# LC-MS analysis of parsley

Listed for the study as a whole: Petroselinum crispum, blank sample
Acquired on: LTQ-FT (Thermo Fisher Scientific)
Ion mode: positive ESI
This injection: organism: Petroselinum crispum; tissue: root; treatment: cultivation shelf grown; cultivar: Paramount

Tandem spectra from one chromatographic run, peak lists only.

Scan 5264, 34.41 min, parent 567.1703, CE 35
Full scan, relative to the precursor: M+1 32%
168.932,"0.10"
231.027,"0.13"
232.121,"0.16"
249.087,"0.10"
297.186,"0.34"
313.133,"0.29"
315.198,"0.27"
358.862,"0.36"
369.317,"0.12"
405.190,"1.00"
412.031,"0.15"
417.216,"0.09"
434.867,"0.10"
437.149,"0.13"
466.981,"0.11"
495.842,"0.30"
521.473,"0.09"
523.170,"0.10"
530.244,"0.18"
535.327,"0.10"
548.336,"0.25"
549.322,"0.83"

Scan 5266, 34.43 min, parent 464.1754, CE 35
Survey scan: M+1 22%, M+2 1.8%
145.013,"0.06"
162.989,"0.19"
253.027,"0.03"
270.774,"0.06"
303.125,"0.07"
320.073,"0.12"
320.985,"1.00"
338.405,"0.19"
339.087,"0.66"
356.192,"0.04"
383.253,"0.09"
428.488,"0.04"
446.373,"0.07"

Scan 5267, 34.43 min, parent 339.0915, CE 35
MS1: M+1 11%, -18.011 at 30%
321.201,"1.00"

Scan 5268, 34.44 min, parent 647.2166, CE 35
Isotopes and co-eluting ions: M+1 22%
322.986,"0.17"
338.398,"0.15"
401.130,"0.24"
467.466,"0.22"
472.118,"0.19"
485.287,"0.49"
496.310,"0.90"
497.428,"0.19"
514.349,"0.77"
517.497,"0.29"
518.171,"0.23"
523.331,"0.16"
560.839,"0.17"
565.311,"0.24"
600.528,"0.15"
603.407,"0.26"
607.099,"0.24"
616.272,"0.30"
628.657,"1.00"
629.788,"0.20"
630.916,"0.37"
636.224,"0.19"

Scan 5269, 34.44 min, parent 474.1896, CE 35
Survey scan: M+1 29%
148.985,"0.12"
162.050,"0.18"
167.073,"0.03"
179.099,"0.29"
207.213,"0.05"
308.170,"0.13"
310.011,"0.38"
327.189,"1.00"
344.093,"0.03"
345.120,"0.28"
381.271,"0.09"
399.191,"0.34"
429.352,"0.10"
430.385,"0.10"
438.223,"0.04"
455.441,"0.12"
456.314,"0.53"

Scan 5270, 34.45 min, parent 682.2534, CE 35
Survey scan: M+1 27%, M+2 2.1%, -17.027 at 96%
359.089,"0.09"
468.096,"0.09"
499.925,"0.07"
506.848,"0.07"
522.322,"0.06"
613.337,"0.07"
618.851,"0.23"
619.490,"0.09"
621.910,"0.08"
624.779,"0.73"
625.679,"0.07"
629.283,"0.12"
636.331,"0.58"
637.172,"0.10"
646.319,"0.06"
648.059,"0.12"
649.849,"0.10"
657.663,"0.13"
662.248,"0.11"
666.341,"1.00"
673.549,"0.10"
675.383,"0.08"

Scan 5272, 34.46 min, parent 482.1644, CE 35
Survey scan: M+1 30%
151.002,"0.08"
152.088,"0.11"
169.967,"0.25"
295.145,"0.03"
313.128,"0.03"
332.164,"0.04"
446.285,"0.06"
463.547,"0.12"
464.284,"1.00"

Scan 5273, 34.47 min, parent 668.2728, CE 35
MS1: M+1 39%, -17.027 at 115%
236.284,"0.22"
255.184,"0.55"
256.030,"0.65"
330.294,"0.29"
417.079,"0.21"
419.248,"0.64"
420.263,"0.55"
439.153,"1.00"
450.328,"0.21"
459.554,"0.27"
483.549,"0.28"
493.466,"0.24"
503.127,"0.24"
504.062,"0.25"
534.158,"0.26"
547.551,"0.21"
575.356,"0.21"
582.297,"0.30"
602.128,"0.51"
635.945,"0.73"
649.760,"0.31"
650.400,"0.26"

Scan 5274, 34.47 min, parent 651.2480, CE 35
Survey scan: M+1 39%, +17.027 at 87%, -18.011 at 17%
308.273,"0.22"
376.256,"0.22"
399.818,"0.28"
419.185,"0.18"
440.457,"0.26"
444.448,"0.19"
448.132,"0.25"
487.581,"0.17"
489.365,"0.30"
496.138,"0.14"
518.264,"1.00"
519.347,"0.21"
539.013,"0.24"
568.318,"0.32"
597.991,"0.22"
606.353,"0.27"
607.160,"0.15"
611.395,"0.19"
622.789,"0.40"
625.046,"0.28"
629.191,"0.48"
633.402,"0.86"

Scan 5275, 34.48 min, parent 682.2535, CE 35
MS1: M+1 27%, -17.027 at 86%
422.677,"0.07"
486.484,"0.08"
500.707,"0.08"
508.528,"0.07"
539.495,"0.09"
554.567,"0.08"
594.661,"0.09"
600.150,"0.07"
602.329,"0.08"
608.745,"0.14"
618.559,"0.25"
619.405,"0.18"
624.684,"1.00"
625.408,"0.28"
632.170,"0.08"
636.239,"0.23"
639.132,"0.13"
648.193,"0.08"
654.562,"0.08"
655.227,"0.11"
657.072,"0.06"
666.341,"0.80"

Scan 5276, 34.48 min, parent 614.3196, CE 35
276.136,"0.28"
303.293,"0.17"
363.237,"0.19"
424.385,"0.26"
438.299,"0.23"
451.012,"0.28"
452.042,"0.22"
467.339,"0.25"
481.309,"0.17"
482.306,"0.25"
485.158,"0.46"
498.534,"0.25"
540.563,"0.28"
561.486,"0.19"
570.191,"0.37"
578.412,"0.18"
584.140,"0.26"
595.617,"0.78"
596.452,"1.00"
599.638,"0.16"
603.613,"0.49"
605.403,"0.21"

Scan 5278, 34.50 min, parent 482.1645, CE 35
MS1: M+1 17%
150.963,"0.06"
152.022,"0.10"
170.114,"0.22"
295.253,"0.03"
332.226,"0.05"
446.223,"0.06"
463.519,"0.13"
464.287,"1.00"

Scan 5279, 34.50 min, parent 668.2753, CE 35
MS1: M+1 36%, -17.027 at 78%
255.113,"0.31"
331.191,"0.27"
340.265,"0.39"
419.159,"0.45"
420.319,"0.48"
439.261,"0.60"
458.703,"0.52"
475.308,"0.29"
539.420,"0.33"
559.645,"0.37"
569.430,"0.69"
579.039,"0.30"
582.514,"0.53"
607.059,"0.40"
623.294,"0.35"
635.907,"0.90"
636.638,"1.00"
637.403,"0.36"
639.547,"0.39"
642.132,"0.90"
650.366,"0.60"
651.132,"0.41"

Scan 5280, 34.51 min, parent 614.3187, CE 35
295.214,"0.12"
306.026,"0.15"
369.998,"0.11"
371.052,"0.10"
382.255,"0.13"
398.383,"0.09"
420.198,"0.17"
424.107,"0.09"
446.748,"0.23"
452.220,"0.32"
482.271,"0.10"
507.468,"0.09"
526.031,"0.13"
531.962,"0.14"
534.480,"0.15"
547.579,"0.11"
548.260,"0.16"
557.594,"0.14"
578.382,"0.13"
596.115,"1.00"
597.830,"0.10"
598.933,"0.10"

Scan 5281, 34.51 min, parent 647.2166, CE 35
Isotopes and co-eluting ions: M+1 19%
339.189,"0.39"
382.974,"0.15"
404.296,"0.15"
425.684,"0.37"
449.376,"0.29"
470.421,"0.17"
471.280,"0.20"
482.157,"0.12"
484.704,"0.51"
485.317,"0.22"
500.317,"0.12"
518.336,"0.17"
532.997,"0.11"
576.338,"1.00"
583.418,"0.10"
586.917,"0.12"
602.828,"0.21"
611.421,"0.19"
625.556,"0.31"
628.227,"0.33"
629.337,"0.55"
633.951,"0.26"

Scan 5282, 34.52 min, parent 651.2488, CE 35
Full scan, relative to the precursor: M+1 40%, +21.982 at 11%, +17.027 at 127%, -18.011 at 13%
308.225,"0.65"
408.432,"0.17"
440.189,"0.27"
441.431,"0.17"
474.293,"0.19"
488.246,"0.53"
504.773,"0.43"
518.328,"1.00"
519.296,"0.56"
520.139,"0.25"
522.741,"0.18"
523.372,"0.25"
555.493,"0.24"
577.333,"0.18"
587.161,"0.35"
606.653,"0.74"
622.006,"0.29"
624.847,"0.74"
632.765,"0.93"
633.545,"0.80"
635.809,"0.37"
642.210,"0.25"

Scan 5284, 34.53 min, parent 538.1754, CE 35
164.966,"0.26"
207.097,"0.71"
230.997,"0.39"
237.077,"0.35"
249.077,"0.42"
261.173,"0.75"
272.021,"0.83"
285.019,"0.44"
302.963,"0.57"
312.932,"0.60"
327.161,"0.29"
345.109,"1.00"
353.006,"1.00"
363.092,"0.27"
380.951,"0.55"
388.824,"0.25"
406.110,"0.35"
412.927,"0.24"
466.985,"0.26"
485.041,"0.62"
519.250,"0.31"
520.404,"0.61"

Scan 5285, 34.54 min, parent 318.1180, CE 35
121.147,"0.06"
139.028,"1.00"
155.937,"0.14"
197.237,"0.07"
200.980,"0.14"
218.277,"0.06"
229.140,"0.10"
244.168,"0.08"
251.316,"0.06"
252.064,"0.06"
256.188,"0.09"
272.128,"0.23"
273.271,"0.07"
274.193,"0.04"
275.064,"0.05"
287.119,"0.06"
290.188,"0.38"
300.089,"1.00"
300.812,"0.71"
309.177,"0.22"
309.953,"0.06"

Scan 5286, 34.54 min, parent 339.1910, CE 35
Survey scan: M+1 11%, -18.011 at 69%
321.233,"1.00"

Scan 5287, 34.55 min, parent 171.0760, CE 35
72.031,"0.10"
89.057,"0.71"
107.076,"0.03"
109.009,"0.15"
110.888,"0.03"
112.973,"0.06"
124.989,"0.08"
125.988,"0.07"
127.091,"0.05"
129.882,"1.00"
134.973,"0.23"
139.051,"0.19"
143.049,"0.22"
153.022,"0.54"
153.899,"0.05"

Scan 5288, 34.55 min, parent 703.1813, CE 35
259.247,"0.04"
261.201,"0.09"
300.991,"0.03"
312.684,"0.03"
319.126,"0.03"
333.339,"0.04"
361.201,"0.12"
393.269,"0.04"
454.852,"0.04"
483.225,"0.23"
526.397,"0.07"
540.175,"0.06"
541.222,"1.00"
574.582,"0.04"
684.632,"0.08"
685.477,"0.04"

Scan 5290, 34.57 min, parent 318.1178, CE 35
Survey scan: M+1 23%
139.033,"1.00"
155.980,"0.04"
173.085,"0.03"
180.075,"0.09"
201.152,"0.09"
228.086,"0.04"
229.032,"0.04"
237.893,"0.04"
252.257,"0.04"
255.061,"0.04"
256.196,"0.06"
257.915,"0.07"
272.185,"0.15"
273.100,"0.05"
274.206,"0.05"
275.214,"0.05"
276.224,"0.03"
290.233,"0.14"
300.159,"0.89"
300.954,"0.35"

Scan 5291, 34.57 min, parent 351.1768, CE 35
248.186,"0.24"
266.118,"1.00"
333.191,"0.07"

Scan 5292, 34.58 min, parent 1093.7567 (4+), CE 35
663.959,"0.24"
773.468,"0.44"
805.465,"0.82"
850.630,"0.31"
853.648,"0.39"
946.571,"0.51"
986.160,"0.59"
1003.559,"0.61"
1005.021,"0.61"
1011.423,"0.43"
1030.675,"0.40"
1047.226,"0.23"
1123.762,"0.52"
1138.259,"0.29"
1162.708,"0.42"
1181.960,"1.00"
1296.559,"0.35"
1305.216,"0.84"
1356.451,"0.51"
1399.737,"0.46"
1405.515,"0.35"
1942.181,"0.26"

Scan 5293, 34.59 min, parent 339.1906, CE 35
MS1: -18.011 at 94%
321.191,"1.00"

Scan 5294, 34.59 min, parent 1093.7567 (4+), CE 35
438.438,"0.13"
663.910,"0.95"
797.701,"0.17"
831.959,"0.23"
860.230,"0.38"
874.160,"0.23"
1003.713,"0.14"
1076.154,"0.32"
1132.762,"0.80"
1162.356,"0.72"
1221.293,"0.22"
1296.072,"0.43"
1304.990,"1.00"
1353.673,"0.15"
1401.114,"0.34"
1487.939,"0.40"
1523.519,"0.13"
1628.904,"0.15"
1647.054,"0.34"
1694.203,"0.24"
1707.774,"0.50"
1859.177,"0.25"

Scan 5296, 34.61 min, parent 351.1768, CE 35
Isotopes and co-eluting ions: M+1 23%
248.180,"0.23"
266.080,"1.00"
333.203,"0.06"

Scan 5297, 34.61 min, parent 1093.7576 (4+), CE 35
655.391,"0.07"
707.573,"0.32"
719.021,"0.37"
725.388,"0.14"
761.376,"0.19"
831.744,"0.71"
835.181,"0.09"
837.760,"0.61"
917.072,"0.65"
985.974,"0.22"
1003.445,"0.08"
1043.113,"0.73"
1050.285,"1.00"
1053.627,"0.60"
1075.495,"0.09"
1123.925,"0.55"
1161.717,"0.32"
1211.909,"0.52"
1229.068,"0.10"
1304.985,"0.68"
1628.884,"0.19"
1914.186,"0.08"

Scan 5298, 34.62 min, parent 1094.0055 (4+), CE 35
554.475,"0.24"
692.197,"0.26"
726.324,"0.13"
846.506,"0.23"
865.371,"0.23"
871.698,"0.23"
889.793,"0.20"
964.380,"0.31"
1016.350,"0.49"
1030.301,"0.24"
1031.117,"0.22"
1117.719,"0.34"
1132.686,"0.59"
1141.546,"0.65"
1161.967,"1.00"
1304.942,"0.78"
1305.614,"0.58"
1326.763,"0.14"
1366.765,"0.22"
1523.414,"0.72"
1761.791,"0.53"
1871.111,"0.21"

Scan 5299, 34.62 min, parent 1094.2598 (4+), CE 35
664.058,"0.49"
870.769,"0.24"
874.048,"0.16"
917.633,"0.15"
985.506,"0.12"
1003.390,"0.15"
1022.115,"0.31"
1078.497,"0.14"
1109.395,"0.21"
1117.759,"0.14"
1122.219,"0.16"
1124.030,"0.47"
1162.471,"0.69"
1181.232,"0.49"
1220.734,"0.24"
1221.573,"0.14"
1246.788,"0.29"
1282.708,"0.21"
1304.741,"0.22"
1341.020,"0.13"
1524.153,"1.00"
1763.853,"0.16"

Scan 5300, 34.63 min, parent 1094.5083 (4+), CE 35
774.489,"0.25"
831.656,"0.29"
861.761,"0.28"
871.185,"0.21"
882.776,"0.27"
894.453,"0.35"
896.695,"0.27"
931.788,"0.31"
960.327,"0.24"
1004.658,"0.34"
1108.269,"0.20"
1118.022,"0.23"
1162.428,"1.00"
1181.428,"0.21"
1212.591,"0.23"
1242.009,"0.25"
1305.429,"0.87"
1341.274,"0.26"
1405.499,"0.49"
1524.379,"0.66"
1672.370,"0.23"
1763.996,"0.21"

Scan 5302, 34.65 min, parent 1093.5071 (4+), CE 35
483.444,"0.33"
591.101,"0.17"
605.575,"0.30"
726.458,"0.13"
755.582,"0.21"
927.797,"0.31"
929.682,"0.16"
957.535,"1.00"
994.771,"0.21"
1004.516,"0.60"
1076.447,"0.19"
1220.809,"0.55"
1233.817,"0.07"
1241.312,"0.18"
1298.688,"0.18"
1299.694,"0.26"
1305.006,"0.90"
1436.745,"0.06"
1487.576,"0.51"
1523.544,"0.23"
1763.791,"0.29"

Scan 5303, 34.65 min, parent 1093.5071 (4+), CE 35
388.997,"0.41"
779.799,"0.26"
846.813,"0.26"
869.391,"0.38"
870.322,"0.34"
890.745,"0.27"
966.484,"0.35"
985.544,"0.26"
988.317,"0.34"
1023.161,"0.50"
1118.438,"0.48"
1139.156,"0.85"
1162.605,"1.00"
1221.928,"0.34"
1281.913,"0.44"
1304.979,"0.50"
1305.926,"0.88"
1331.397,"0.42"
1400.412,"0.33"
1483.003,"0.28"
1707.369,"0.26"
1743.655,"0.29"

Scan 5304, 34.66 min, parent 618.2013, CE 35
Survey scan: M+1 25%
293.182,"0.16"
308.276,"0.12"
407.336,"0.21"
435.518,"0.24"
444.313,"0.15"
453.177,"0.23"
456.429,"0.11"
471.397,"0.23"
472.324,"0.21"
485.218,"0.12"
494.594,"0.12"
502.255,"0.19"
536.797,"0.12"
563.478,"0.14"
573.405,"0.20"
574.357,"0.11"
580.989,"0.12"
581.799,"0.18"
587.064,"0.12"
598.545,"0.27"
599.375,"0.41"
600.334,"1.00"

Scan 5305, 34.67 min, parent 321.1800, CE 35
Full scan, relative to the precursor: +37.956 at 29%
265.269,"0.04"
277.163,"1.00"
303.224,"0.08"

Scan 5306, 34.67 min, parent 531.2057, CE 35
162.988,"0.22"
201.257,"0.10"
237.111,"1.00"
247.276,"0.10"
339.087,"0.14"
369.368,"0.26"
384.361,"0.16"
399.050,"0.83"
401.268,"0.56"
402.242,"0.44"
438.322,"0.22"
443.900,"0.11"
450.224,"0.11"
455.756,"0.15"
468.388,"0.56"
469.359,"0.58"
471.908,"0.11"
485.216,"0.13"
495.279,"0.22"
512.221,"0.25"
513.330,"0.73"
519.247,"0.11"

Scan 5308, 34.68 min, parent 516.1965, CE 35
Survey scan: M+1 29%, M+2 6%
248.973,"0.08"
275.225,"0.05"
292.216,"0.16"
310.288,"0.20"
354.186,"0.08"
387.206,"0.09"
443.309,"0.45"
455.253,"0.13"
472.334,"1.00"

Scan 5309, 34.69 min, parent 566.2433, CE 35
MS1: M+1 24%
229.279,"0.11"
230.971,"0.15"
237.067,"0.24"
254.285,"0.19"
265.244,"0.16"
295.319,"0.10"
368.879,"0.17"
389.251,"0.23"
393.102,"0.14"
399.129,"0.19"
419.203,"0.21"
431.403,"0.10"
502.057,"0.15"
508.060,"0.12"
522.418,"0.11"
529.457,"0.15"
530.860,"1.00"
531.488,"0.15"
547.235,"0.36"
548.280,"0.58"
549.525,"0.18"
556.639,"0.47"

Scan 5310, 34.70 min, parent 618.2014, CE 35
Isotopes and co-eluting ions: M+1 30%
308.004,"0.09"
315.337,"0.10"
352.169,"0.12"
381.416,"0.11"
439.510,"0.13"
453.359,"0.13"
455.424,"0.16"
460.419,"0.10"
471.072,"0.20"
488.237,"0.09"
489.206,"0.16"
490.309,"0.09"
502.348,"0.14"
513.060,"0.14"
538.092,"0.10"
568.657,"0.16"
573.550,"0.19"
574.764,"0.11"
581.559,"0.14"
582.521,"0.17"
599.312,"0.29"
600.371,"1.00"

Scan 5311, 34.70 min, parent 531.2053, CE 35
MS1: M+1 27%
163.174,"0.15"
201.074,"0.09"
203.232,"0.20"
205.195,"0.12"
237.040,"0.91"
279.260,"0.08"
355.183,"0.11"
356.846,"0.08"
359.193,"0.08"
369.182,"0.13"
384.248,"0.20"
399.229,"0.39"
401.333,"0.48"
402.213,"0.36"
442.415,"0.07"
456.287,"0.16"
468.306,"1.00"
469.410,"0.31"
485.183,"0.08"
512.239,"0.40"
513.197,"0.79"
521.956,"0.10"

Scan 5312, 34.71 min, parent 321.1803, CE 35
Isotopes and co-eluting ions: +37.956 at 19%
277.147,"1.00"
303.183,"0.09"

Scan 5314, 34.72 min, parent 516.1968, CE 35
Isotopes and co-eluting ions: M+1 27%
249.021,"0.07"
275.263,"0.06"
292.205,"0.15"
310.201,"0.18"
354.176,"0.10"
387.191,"0.08"
443.319,"0.48"
455.316,"0.14"
472.252,"1.00"

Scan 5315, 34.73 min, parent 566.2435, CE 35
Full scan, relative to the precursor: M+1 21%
225.196,"0.10"
228.129,"0.23"
231.068,"0.09"
247.169,"0.14"
265.028,"0.15"
283.167,"0.09"
353.947,"0.13"
354.879,"0.16"
402.724,"0.08"
404.406,"0.15"
416.468,"0.09"
418.743,"0.08"
434.025,"0.12"
436.206,"0.08"
444.348,"0.08"
504.307,"0.09"
517.822,"0.11"
522.977,"0.18"
531.023,"1.00"
547.702,"0.38"
548.416,"0.33"
550.086,"0.16"

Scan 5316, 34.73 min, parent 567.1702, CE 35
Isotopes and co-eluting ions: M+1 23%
237.052,"0.49"
248.312,"0.29"
265.160,"0.70"
284.298,"0.34"
297.053,"0.25"
314.962,"0.33"
375.175,"0.28"
383.325,"0.38"
387.184,"0.43"
401.294,"0.46"
405.200,"0.88"
414.404,"0.36"
434.737,"1.00"
435.374,"0.30"
477.062,"0.38"
530.712,"0.78"
531.467,"0.42"
536.369,"0.38"
545.344,"0.39"
548.634,"0.80"
549.473,"0.65"
558.219,"0.39"

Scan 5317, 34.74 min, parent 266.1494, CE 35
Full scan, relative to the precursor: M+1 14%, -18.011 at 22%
248.140,"1.00"

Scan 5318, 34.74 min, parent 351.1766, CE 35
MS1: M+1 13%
248.167,"0.21"
249.195,"0.09"
266.084,"1.00"
267.170,"0.37"
333.239,"0.07"
334.162,"0.04"

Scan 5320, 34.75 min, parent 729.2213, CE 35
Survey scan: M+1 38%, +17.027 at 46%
208.185,"0.08"
351.080,"0.08"
373.128,"0.10"
390.279,"0.08"
457.914,"0.10"
540.133,"0.07"
549.500,"0.11"
553.372,"1.00"
567.334,"0.13"
590.791,"0.12"
593.072,"0.15"
656.469,"0.10"
667.610,"0.27"
679.087,"0.15"
685.461,"0.08"
686.635,"0.23"
688.399,"0.28"
702.759,"0.12"
710.583,"0.18"
711.502,"0.21"
715.828,"0.25"
716.969,"0.13"

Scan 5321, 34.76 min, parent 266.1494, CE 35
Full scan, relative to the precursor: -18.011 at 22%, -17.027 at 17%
248.123,"1.00"

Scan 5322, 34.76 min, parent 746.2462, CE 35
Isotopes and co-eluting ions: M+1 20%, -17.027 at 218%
248.216,"0.23"
266.027,"0.15"
301.204,"0.14"
351.256,"0.43"
451.744,"0.15"
505.340,"0.14"
530.350,"0.24"
542.359,"0.28"
566.314,"0.22"
594.443,"0.17"
599.456,"0.19"
612.417,"0.42"
617.252,"1.00"
629.612,"0.37"
642.095,"0.51"
650.424,"0.20"
659.059,"0.14"
671.288,"0.17"
679.572,"0.21"
684.148,"0.42"
728.488,"0.50"
737.035,"0.51"

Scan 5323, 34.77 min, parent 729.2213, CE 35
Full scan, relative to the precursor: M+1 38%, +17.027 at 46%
456.911,"0.10"
507.271,"0.10"
553.297,"1.00"
554.422,"0.52"
565.635,"0.10"
569.491,"0.10"
578.310,"0.16"
599.694,"0.23"
618.424,"0.09"
633.549,"0.11"
646.008,"0.26"
665.882,"0.15"
685.141,"0.13"
688.058,"0.19"
690.516,"0.19"
695.218,"0.24"
698.256,"0.13"
705.165,"0.12"
708.221,"0.21"
711.214,"0.19"
712.406,"0.54"
715.505,"0.16"

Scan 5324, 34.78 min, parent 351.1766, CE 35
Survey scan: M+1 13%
248.194,"0.22"
249.199,"0.07"
266.091,"1.00"
267.138,"0.24"
333.238,"0.06"

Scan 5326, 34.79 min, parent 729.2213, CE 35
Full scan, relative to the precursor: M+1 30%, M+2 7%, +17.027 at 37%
279.157,"0.25"
283.873,"0.17"
303.259,"0.28"
311.314,"0.15"
349.313,"0.11"
371.397,"0.09"
383.439,"0.11"
418.301,"0.11"
444.257,"0.12"
493.958,"0.16"
531.455,"0.10"
540.559,"0.08"
549.478,"0.16"
553.377,"1.00"
562.041,"0.09"
567.224,"0.13"
596.805,"0.20"
599.922,"0.31"
656.582,"0.17"
705.988,"0.34"
710.818,"0.25"
711.663,"0.25"

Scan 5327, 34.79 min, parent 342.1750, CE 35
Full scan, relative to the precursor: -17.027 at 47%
117.088,"0.08"
127.054,"0.04"
162.839,"0.71"
179.088,"0.06"
180.000,"0.04"
292.185,"0.04"
297.177,"0.07"
306.297,"0.05"
323.329,"0.28"
324.373,"1.00"
325.000,"0.47"

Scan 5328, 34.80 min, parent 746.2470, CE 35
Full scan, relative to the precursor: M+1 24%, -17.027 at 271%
244.179,"0.09"
248.256,"0.12"
351.019,"0.23"
447.860,"0.06"
453.360,"0.09"
499.385,"0.10"
542.159,"0.47"
559.383,"0.07"
563.889,"0.07"
570.271,"0.15"
578.773,"0.23"
580.052,"0.06"
612.546,"0.13"
617.387,"1.00"
629.613,"0.22"
650.595,"0.06"
670.659,"0.07"
671.446,"0.11"
728.354,"0.44"
734.600,"0.08"
736.480,"0.09"
737.199,"0.09"

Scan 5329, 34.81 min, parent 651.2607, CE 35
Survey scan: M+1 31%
267.188,"0.31"
268.874,"0.30"
332.331,"0.37"
429.425,"0.29"
453.285,"0.57"
471.122,"0.41"
485.164,"0.33"
486.374,"0.30"
487.956,"0.38"
489.105,"0.55"
496.008,"0.35"
507.281,"0.57"
519.272,"1.00"
519.872,"0.49"
521.432,"0.38"
530.104,"0.39"
585.467,"0.33"
606.838,"0.49"
617.853,"0.30"
619.242,"0.33"
632.368,"0.62"
633.356,"0.44"

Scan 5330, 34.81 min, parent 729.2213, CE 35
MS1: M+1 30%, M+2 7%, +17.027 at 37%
247.112,"0.13"
313.309,"0.08"
392.703,"0.10"
409.943,"0.12"
466.244,"0.12"
531.101,"0.31"
553.436,"1.00"
554.363,"0.50"
561.113,"0.20"
569.014,"0.26"
597.747,"0.12"
608.340,"0.11"
630.895,"0.12"
637.567,"0.13"
663.351,"0.20"
679.596,"0.22"
681.468,"0.19"
688.447,"0.42"
694.941,"0.31"
709.481,"0.10"
712.052,"0.34"
720.930,"0.18"

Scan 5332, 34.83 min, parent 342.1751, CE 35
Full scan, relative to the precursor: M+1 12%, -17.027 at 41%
117.063,"0.09"
162.943,"0.73"
179.108,"0.04"
180.162,"0.09"
237.184,"0.04"
238.163,"0.03"
272.162,"0.05"
297.206,"0.06"
323.374,"0.31"
324.128,"0.47"
324.861,"1.00"
332.710,"0.04"
333.382,"0.05"

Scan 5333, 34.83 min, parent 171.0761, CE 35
71.943,"0.11"
89.071,"0.84"
93.003,"0.04"
96.958,"0.04"
99.005,"0.03"
109.018,"0.16"
111.092,"0.04"
112.942,"0.07"
124.886,"0.08"
126.091,"0.06"
127.080,"0.08"
129.134,"0.25"
130.022,"1.00"
134.998,"0.08"
138.908,"0.12"
143.023,"0.21"
150.053,"0.05"
153.041,"0.73"
153.968,"0.07"
156.202,"0.04"

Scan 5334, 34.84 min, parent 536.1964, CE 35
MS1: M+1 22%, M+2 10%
163.029,"0.26"
191.094,"0.27"
248.998,"0.16"
261.140,"0.16"
281.168,"0.30"
308.236,"0.17"
355.277,"0.16"
359.016,"0.16"
360.298,"0.24"
374.117,"0.48"
389.065,"0.38"
406.277,"0.26"
407.042,"0.23"
423.979,"0.24"
455.300,"0.19"
473.352,"0.23"
487.998,"0.16"
492.369,"0.33"
500.082,"0.60"
517.358,"0.42"
518.256,"1.00"
518.985,"0.16"

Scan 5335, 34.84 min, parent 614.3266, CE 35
231.042,"0.22"
305.085,"0.23"
316.269,"0.20"
364.923,"0.46"
405.714,"0.27"
433.730,"0.91"
434.461,"0.51"
438.952,"0.37"
452.116,"0.23"
465.442,"0.24"
478.880,"0.25"
482.146,"0.35"
485.385,"0.18"
492.355,"0.26"
515.367,"0.17"
526.830,"0.55"
568.219,"0.20"
592.344,"0.21"
595.421,"0.60"
596.395,"1.00"
597.544,"0.35"
605.565,"0.19"

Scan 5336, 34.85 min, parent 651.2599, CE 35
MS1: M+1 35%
271.174,"0.15"
338.219,"0.14"
429.217,"0.15"
430.341,"0.19"
440.309,"0.25"
459.007,"0.17"
470.147,"0.16"
485.429,"0.23"
503.288,"0.18"
513.146,"0.14"
514.331,"0.17"
519.900,"0.25"
521.403,"0.20"
562.444,"0.16"
567.045,"0.39"
576.854,"0.20"
613.531,"0.14"
622.920,"0.17"
627.007,"0.25"
632.320,"0.49"
633.224,"1.00"
642.561,"0.26"

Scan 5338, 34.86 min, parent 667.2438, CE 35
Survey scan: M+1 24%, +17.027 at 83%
234.115,"0.22"
298.015,"0.28"
361.836,"0.13"
419.409,"0.22"
491.345,"0.12"
505.310,"0.45"
520.205,"0.22"
534.136,"0.16"
535.142,"0.16"
552.269,"0.41"
563.336,"0.12"
570.146,"0.12"
582.044,"0.32"
585.292,"0.40"
611.914,"0.29"
614.335,"0.24"
622.551,"0.32"
635.127,"0.25"
635.999,"1.00"
648.230,"0.36"
649.410,"0.51"
652.514,"0.38"

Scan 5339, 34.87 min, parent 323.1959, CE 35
130.078,"0.24"
144.997,"0.07"
147.079,"0.28"
160.893,"0.04"
173.084,"0.32"
177.055,"0.75"
185.020,"0.34"
203.032,"0.20"
234.107,"0.79"
248.107,"1.00"
279.216,"0.06"
291.224,"0.09"
305.244,"0.19"
306.278,"0.25"
